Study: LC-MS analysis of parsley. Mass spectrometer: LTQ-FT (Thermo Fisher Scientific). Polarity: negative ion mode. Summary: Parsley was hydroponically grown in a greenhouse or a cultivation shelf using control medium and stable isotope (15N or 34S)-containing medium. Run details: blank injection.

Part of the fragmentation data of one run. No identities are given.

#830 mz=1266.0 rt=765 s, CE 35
Major	1105.9; 1265.7

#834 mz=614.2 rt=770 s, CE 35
Major	559.2; 567.8; 596.0
Moderate	605.7; 613.9
Minor	551.1; 552.0; 569.7; 600.1

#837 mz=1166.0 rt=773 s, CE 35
Major	1006.0
Moderate	906.4; 1155.9

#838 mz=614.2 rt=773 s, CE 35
Major	478.9; 524.0; 539.6; 590.8
Moderate	366.0; 433.7; 522.5; 546.2; 549.9

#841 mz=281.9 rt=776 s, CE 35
Major	236.0
Minor	220.0; 238.0; 246.1; 253.7; 264.1

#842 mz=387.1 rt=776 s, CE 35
Major	341.1
Minor	339.9; 343.1; 357.0; 378.4

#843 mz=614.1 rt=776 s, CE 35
Major	558.8; 596.8; 606.3
Moderate	533.0; 539.6; 596.0
Minor	545.9

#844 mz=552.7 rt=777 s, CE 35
Major	506.8; 508.6; 535.2; 552.4
Moderate	379.4; 487.6; 507.5; 515.9
Minor	529.6

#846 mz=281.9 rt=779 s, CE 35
Major	236.0
Minor	238.1; 244.9; 246.1; 251.8; 253.9; 264.1; 266.9

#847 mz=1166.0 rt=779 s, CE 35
Major	1006.1

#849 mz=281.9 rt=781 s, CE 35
Major	235.9
Minor	194.0; 237.9; 245.8; 263.9; 266.8

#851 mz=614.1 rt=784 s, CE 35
Major	590.8
Moderate	467.9; 558.9

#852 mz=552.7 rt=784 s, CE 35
Major	465.0; 500.0; 508.9; 516.3; 553.0
Moderate	270.0; 506.1; 506.8; 508.3

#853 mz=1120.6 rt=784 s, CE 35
Major	1120.4

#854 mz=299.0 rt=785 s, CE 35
Major	253.1
Minor	230.9; 237.5; 255.0; 263.0; 267.0; 272.8; 281.4

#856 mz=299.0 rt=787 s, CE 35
Major	253.0
Minor	195.3; 207.0; 236.1; 254.9; 278.6; 281.1

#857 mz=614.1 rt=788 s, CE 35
Major	469.0; 507.9; 516.1; 526.1; 568.0; 569.7; 596.0; 596.6
Moderate	253.0; 518.3; 523.6; 526.9; 568.9

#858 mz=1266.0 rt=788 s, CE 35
Major	1105.7
Moderate	1238.2

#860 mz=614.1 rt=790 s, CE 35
Major	590.4; 596.9; 606.5
Moderate	243.0; 435.9; 541.0; 552.8; 567.6; 574.6; 596.0; 605.1
Minor	523.6

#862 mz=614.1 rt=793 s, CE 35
Major	591.2; 599.8
Moderate	463.9; 526.6; 567.9; 595.7

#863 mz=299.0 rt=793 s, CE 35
Major	253.1
Minor	255.0; 262.9; 281.2

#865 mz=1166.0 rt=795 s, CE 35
Major	1006.1
Moderate	806.3; 1153.8

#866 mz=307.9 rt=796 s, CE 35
Major	263.8
Moderate	215.9; 261.0
Minor	217.9; 235.5; 240.1; 245.3; 262.0; 271.7; 278.5; 279.1; 290.0

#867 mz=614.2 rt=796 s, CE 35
Major	524.0
Moderate	547.0; 591.5

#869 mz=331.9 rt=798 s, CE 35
Major	286.0
Moderate	288.8; 313.9
Minor	187.8; 240.0; 244.3; 287.2; 288.1; 295.8; 303.6; 322.5

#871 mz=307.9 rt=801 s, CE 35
Major	263.8
Moderate	216.0; 261.0
Minor	209.4; 215.4; 219.8; 240.1; 245.0; 245.9; 250.4; 262.1; 270.0; 289.9; 292.1

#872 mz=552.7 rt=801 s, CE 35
Major	412.2; 507.1; 510.0; 529.8
Moderate	490.5; 497.0; 535.0; 543.9

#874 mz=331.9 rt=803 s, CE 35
Major	285.9
Minor	160.7; 235.0; 235.7; 240.2; 252.6; 288.0; 303.9; 314.1

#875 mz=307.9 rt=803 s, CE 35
Major	263.9
Moderate	215.9
Minor	142.9; 156.2; 207.2; 217.9; 220.1; 235.3; 236.0; 250.2; 260.9; 261.7; 271.9; 289.0

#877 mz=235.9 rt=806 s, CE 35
Major	145.9; 191.7
Minor	147.8; 189.8; 192.3; 221.0
